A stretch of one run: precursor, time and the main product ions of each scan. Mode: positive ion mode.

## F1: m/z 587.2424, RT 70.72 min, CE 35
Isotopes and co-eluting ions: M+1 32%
572.3962 11
571.4224 9
570.4547 3
569.4163 32
568.5421 5
559.4525 17
558.6235 3
551.3245 5
543.4655 11
542.3093 3
541.4207 2
528.4572 3
527.4308 3
525.4171 9
524.5517 2
515.3696 8
514.4108 8
513.3666 6
407.3387 5
406.3163 14
405.2671 100
404.2172 6
390.3168 4
387.2590 5
377.2791 5
369.3709 6
361.3524 5
359.3220 5
345.2333 8
321.3098 3
305.1925 15
283.1762 8

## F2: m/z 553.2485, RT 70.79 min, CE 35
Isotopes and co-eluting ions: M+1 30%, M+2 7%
535.3672 3
477.3485 9
423.3489 7
422.7015 3
405.3015 100

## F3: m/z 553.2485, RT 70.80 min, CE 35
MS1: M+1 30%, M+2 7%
535.3732 4
478.3250 4
477.2927 9
424.2896 3
423.1555 11
406.3117 38
405.3115 100
181.0899 2

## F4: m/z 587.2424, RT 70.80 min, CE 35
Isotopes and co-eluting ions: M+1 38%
572.4037 12
571.3644 7
570.3829 4
569.4080 28
568.5810 7
559.4268 15
558.4818 4
551.3652 5
543.3826 14
541.3214 2
528.4106 4
527.3416 4
525.4678 7
515.3881 6
514.3901 9
513.2484 5
421.3987 3
419.3144 3
407.3386 6
406.2666 17
405.3168 100
390.2756 4
387.2692 3
377.3448 6
369.1593 6
361.2866 5
359.3655 5
346.3083 2
345.2908 8
309.2180 2
305.2104 19
283.2846 10

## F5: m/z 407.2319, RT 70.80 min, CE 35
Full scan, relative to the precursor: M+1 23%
389.2334 100
379.3264 2
371.3031 36
361.3874 8
343.3480 5
277.2720 5
259.1381 9
227.0817 14
215.1029 2
213.1194 2
209.1112 2
197.1125 2
193.2174 5
131.0404 3

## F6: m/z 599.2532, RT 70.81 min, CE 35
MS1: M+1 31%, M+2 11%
581.4410 3
567.3709 100
566.6292 20
549.3723 3
523.4910 4
491.2729 10

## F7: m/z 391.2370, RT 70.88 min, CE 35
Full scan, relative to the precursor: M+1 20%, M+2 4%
373.1912 24
261.2219 5
185.0048 31
160.9970 100
160.0483 5
149.0819 3
143.0723 18
130.9767 27
114.9797 5

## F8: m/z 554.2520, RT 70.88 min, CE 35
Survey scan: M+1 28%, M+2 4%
536.3061 2
535.3333 6
478.3079 4
477.2815 12
424.2480 2
423.1668 11
406.3292 31
405.3049 100

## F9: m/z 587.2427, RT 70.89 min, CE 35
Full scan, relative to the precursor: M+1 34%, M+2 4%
572.3277 13
571.3945 13
570.3824 5
569.4063 35
568.4124 5
559.4378 17
558.4420 3
551.4767 5
543.4073 13
541.3494 3
528.4232 3
527.3597 4
525.3963 7
515.4001 9
514.3853 11
513.3100 7
419.4185 2
417.3528 2
407.4232 6
406.2444 15
405.3091 100
390.2784 3
387.3475 5
377.2861 8
369.3038 8
361.3936 5
359.3445 5
345.2128 8
305.1681 19
283.2357 10

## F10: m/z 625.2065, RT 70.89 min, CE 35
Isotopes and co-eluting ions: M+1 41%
607.3509 38
606.2640 8
589.3494 6
588.2624 3
578.5574 3
561.3304 5
505.4749 3
504.8463 9
501.1370 3
489.3198 20
487.2733 100
477.4465 35
476.5051 8
469.2609 20
459.3502 10
457.3228 4
451.2625 3
443.2536 4
425.1255 3
415.3924 3
405.3622 3
365.2261 3
363.2485 3
351.2150 58
327.2399 7
311.1786 8
309.1575 13
299.1862 57
295.2993 5
291.1572 4
267.1168 3
239.2317 2
235.2063 3
217.1752 3
215.1111 3
189.0726 3

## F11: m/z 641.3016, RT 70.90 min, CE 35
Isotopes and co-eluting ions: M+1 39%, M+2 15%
623.4134 3
622.5113 2
423.3065 3
405.3096 100
404.2693 9

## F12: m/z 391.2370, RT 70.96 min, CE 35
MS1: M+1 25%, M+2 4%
373.1449 15
185.0415 28
160.9765 100
142.9581 15
130.9437 24
115.0118 5

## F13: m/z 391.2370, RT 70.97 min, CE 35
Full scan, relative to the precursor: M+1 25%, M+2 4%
374.2446 3
373.1919 15
185.0166 25
162.0958 5
161.0021 100
142.9876 14
130.9660 24
114.9818 5

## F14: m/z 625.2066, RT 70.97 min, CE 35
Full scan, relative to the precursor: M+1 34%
607.4262 96
606.6833 47
593.6777 5
589.4866 8
581.4682 7
579.5319 7
578.8891 8
567.5467 11
565.5845 6
560.2185 7
550.6653 5
548.9047 7
501.0465 6
494.8694 7
489.2959 13
487.2258 100
483.1732 5
477.4654 94
476.7440 9
469.1743 6
461.1997 9
455.2208 5
419.4429 5
417.1425 7
405.3661 10
394.7318 4
367.2258 8
351.2511 89
349.0590 10
323.2197 7
318.8096 5
311.1590 6
309.2067 13
299.1859 51
214.8922 5
197.0933 5

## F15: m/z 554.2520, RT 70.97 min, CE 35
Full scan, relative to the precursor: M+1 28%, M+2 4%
536.3348 2
535.3276 7
478.3544 4
477.2707 10
424.1938 2
423.1746 11
406.3183 28
405.2883 100

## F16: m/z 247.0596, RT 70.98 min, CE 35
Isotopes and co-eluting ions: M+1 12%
232.0171 100
216.9576 3

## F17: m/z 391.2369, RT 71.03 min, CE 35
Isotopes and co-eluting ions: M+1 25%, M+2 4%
373.1827 15
185.0953 32
160.9953 100
142.9638 16
131.0222 28
115.0242 5

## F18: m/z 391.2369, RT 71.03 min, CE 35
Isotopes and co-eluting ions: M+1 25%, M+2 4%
374.1821 2
373.1695 15
185.0092 26
162.0957 4
160.9836 100
142.9613 15
130.9734 24
114.9980 5

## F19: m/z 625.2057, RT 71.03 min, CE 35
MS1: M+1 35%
607.3127 100
606.4146 33
602.0809 8
597.2120 6
594.3849 7
589.4302 16
582.2784 5
579.3748 8
566.1632 7
561.4196 6
554.9391 5
523.5428 6
504.2594 10
493.5851 5
489.1921 7
487.1777 84
485.8310 23
477.5563 69
476.9183 38
469.4636 10
463.3506 5
443.3737 6
406.2156 5
397.9376 5
383.1763 6
381.0829 6
370.7435 5
363.1299 8
355.3251 5
351.1627 40
348.9840 5
327.1071 5
311.2303 6
309.2111 16
299.2537 41
261.1886 6

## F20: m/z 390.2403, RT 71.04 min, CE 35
373.1922 7
372.2118 12
185.1069 17
184.1280 21
159.9745 100
143.0339 7
142.0361 8
130.9970 15
129.9666 18
114.0000 3

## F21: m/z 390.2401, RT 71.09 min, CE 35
373.3058 8
371.8908 4
185.1204 16
183.9436 14
160.0214 100
143.0826 9
142.0275 8
130.9209 8
130.0181 11
114.1425 4

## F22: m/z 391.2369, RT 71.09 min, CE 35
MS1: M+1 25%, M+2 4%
375.2118 16
374.2150 12
223.1073 20
187.1108 13
186.0275 21
185.0200 19
163.0611 30
162.0149 59
160.9968 100
145.0975 4
144.0303 11
142.9634 13
133.0264 6
131.9951 13
130.9708 26
116.0755 3
114.9762 7

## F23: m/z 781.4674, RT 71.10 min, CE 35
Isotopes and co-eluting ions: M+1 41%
764.5507 17
763.5157 100
753.1636 10
749.7860 12
748.4484 4
746.7639 4
745.7213 9
737.5942 23
731.0539 4
718.7302 4
704.9146 5
673.7018 5
671.5884 5
664.7532 5
661.4227 10
657.6685 5
635.5999 14
633.5037 5
619.3812 4
618.6362 9
615.6063 6
603.6918 5
585.6318 6
569.1111 8
565.3454 6
557.1650 4
550.6492 10
539.5296 7
515.3106 7
509.3497 8
493.8429 5
483.7380 4
449.5339 4
401.2823 5
347.3515 5
275.0263 7

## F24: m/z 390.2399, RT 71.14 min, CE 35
373.2908 6
372.1914 7
185.0439 15
184.0786 11
160.0206 100
147.9720 3
143.0620 12
141.9216 8
131.0387 14
129.9399 14
114.9795 3

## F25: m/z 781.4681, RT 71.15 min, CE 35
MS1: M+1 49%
764.3679 7
763.5831 100
761.1566 9
749.3531 15
745.4267 24
737.7392 37
721.2811 18
719.3597 9
701.7398 6
683.3522 10
636.2951 13
635.3453 10
621.8425 10
619.5141 13
615.2493 20
603.6387 6
583.6553 7
563.2359 10
562.5737 6
555.1768 14
525.6649 9
512.8975 7
511.7947 7
457.6926 14
449.5186 12
437.3183 6
427.3854 13
425.4395 17
408.9727 8
403.1464 11
399.4380 6
363.3264 8
345.6703 7
338.2357 9
330.2941 7
248.2855 8

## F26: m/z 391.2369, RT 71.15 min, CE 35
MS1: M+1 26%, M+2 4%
375.1932 15
374.2552 11
223.0665 7
187.0202 7
185.9887 17
185.0181 18
163.0106 18
162.0178 51
160.9997 100
144.9359 4
143.9571 9
142.9920 17
133.0323 5
131.9674 9
130.9905 25
116.0541 2
115.0181 5

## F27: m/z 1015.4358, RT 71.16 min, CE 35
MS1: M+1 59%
998.0015 13
979.3688 96
971.3257 68
970.4630 27
955.5603 29
954.6455 61
884.1537 43
877.2114 22
866.5212 48
840.5486 28
832.5652 30
823.3610 56
820.3406 27
804.5061 72
803.1270 28
787.3506 13
765.5256 26
751.5261 14
736.3448 49
710.0844 33
691.4103 16
678.1129 25
653.1719 30
574.6454 10
535.2924 31
533.4384 100
493.5610 20
460.3433 19
441.4601 32
381.1368 22

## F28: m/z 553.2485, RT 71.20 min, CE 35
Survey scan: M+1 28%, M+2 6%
535.3402 2
477.2367 10
423.1642 7
405.2230 100

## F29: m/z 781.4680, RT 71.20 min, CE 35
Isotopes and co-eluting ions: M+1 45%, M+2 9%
764.8163 27
763.7109 100
762.4825 33
749.6039 20
745.9232 16
738.2271 11
737.4246 32
735.6221 18
733.7004 20
721.8024 12
719.6462 20
701.9951 14
700.4531 16
677.5095 22
665.8895 11
663.5113 11
661.6517 17
650.0158 21
647.3611 20
646.6896 18
613.7443 16
608.1356 11
593.2948 13
587.3404 17
581.4675 14
567.9387 12
539.6895 11
538.5829 18
521.3964 18
501.6887 12
479.5507 15
469.4270 13
433.2101 11
401.0078 12
276.0075 11
259.2850 11

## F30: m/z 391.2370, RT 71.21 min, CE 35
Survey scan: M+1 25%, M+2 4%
375.2676 14
374.1842 12
223.0495 5
187.0844 9
186.0362 17
185.0216 20
163.0166 19
162.0004 47
161.0105 100
145.0375 3
144.0732 8
142.9921 15
133.0005 5
132.0695 9
130.9294 25
116.0478 2
114.9600 6

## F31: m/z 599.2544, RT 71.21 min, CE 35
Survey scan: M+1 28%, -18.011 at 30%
581.3731 3
567.3853 100
566.5718 18
549.4305 2
523.3185 10
491.3536 4
349.2902 3
323.3379 2
277.1802 2

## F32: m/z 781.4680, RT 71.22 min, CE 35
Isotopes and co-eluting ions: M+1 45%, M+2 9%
766.6384 15
764.6027 100
763.5264 76
759.4366 14
758.7409 14
754.3195 13
752.4323 23
745.4517 51
737.5979 31
736.7227 22
720.5565 15
716.5132 31
704.4654 39
678.6297 17
666.6485 18
661.2945 17
660.4528 15
659.7602 19
654.8173 15
653.6102 15
652.2670 30
645.4500 17
634.7601 17
623.2922 14
592.6408 15
585.5220 24
584.6828 16
576.2579 17
538.7954 39
536.5168 29
386.0920 19
357.1924 27
345.3290 34
313.3441 13
309.3574 13
260.9667 13

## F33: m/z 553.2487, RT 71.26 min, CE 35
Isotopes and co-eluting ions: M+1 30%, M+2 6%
535.3103 2
477.3491 8
423.2338 8
405.3148 100
404.3658 8

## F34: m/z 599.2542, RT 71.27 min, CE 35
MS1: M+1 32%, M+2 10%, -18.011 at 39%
581.3614 2
567.3799 100
566.6165 19
523.3165 10
491.3359 4
349.3190 3

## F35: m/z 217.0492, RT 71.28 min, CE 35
202.0119 100
188.9888 26
173.0413 12
161.0016 5

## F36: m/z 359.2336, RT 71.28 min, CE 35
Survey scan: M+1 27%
341.3322 67
317.2959 54
315.2821 100
313.2743 24
303.2449 6
299.2658 5
297.3142 21
295.2485 9
285.3221 3
273.3094 6
271.3050 9
269.1953 4
261.2408 7
257.2918 3
247.0639 3
245.2314 3
243.1883 3
235.2210 3
233.1372 5
229.0113 4
221.1853 13
220.0873 3
218.9691 10
217.2560 5
215.1862 14
209.1168 35
205.1363 3
197.1542 4
195.0225 6
181.1946 7
179.0546 3
177.1857 6
175.1345 5
165.0885 4
151.0771 5
131.0184 6

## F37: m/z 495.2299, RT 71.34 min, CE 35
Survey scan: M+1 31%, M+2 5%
477.3393 15
430.9683 2
373.2728 4
365.2473 100
355.3598 2
347.2449 3
319.1211 2
275.1136 11
253.1143 13
243.1517 15
219.1694 25
188.9392 2
173.0718 3

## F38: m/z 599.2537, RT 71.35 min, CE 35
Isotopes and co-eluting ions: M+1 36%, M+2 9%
567.3851 100
566.5745 17
523.3301 9
491.3359 4
349.3073 3

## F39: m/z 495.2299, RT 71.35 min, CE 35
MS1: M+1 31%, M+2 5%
478.4036 6
477.2679 15
431.0418 2
373.3881 3
366.1737 36
365.1617 100
355.3296 2
347.3102 3
276.1722 3
275.1742 6
254.1808 2
253.1028 15
244.3041 3
243.2060 12
220.1587 4
219.0763 40
173.0756 3

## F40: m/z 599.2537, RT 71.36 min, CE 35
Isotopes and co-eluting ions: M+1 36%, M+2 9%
581.3345 2
568.3887 27
567.3618 100
524.2963 2
523.3339 8
491.2850 3
349.2548 3
259.1233 2
247.2004 2

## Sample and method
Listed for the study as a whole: Petroselinum crispum, blank sample
Instrument: LTQ-FT (Thermo Fisher Scientific)
Sample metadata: tissue: root; cultivar: Paramount; treatment: cultivation shelf grown, 15N labeled
Dataset: LC-MS analysis of parsley
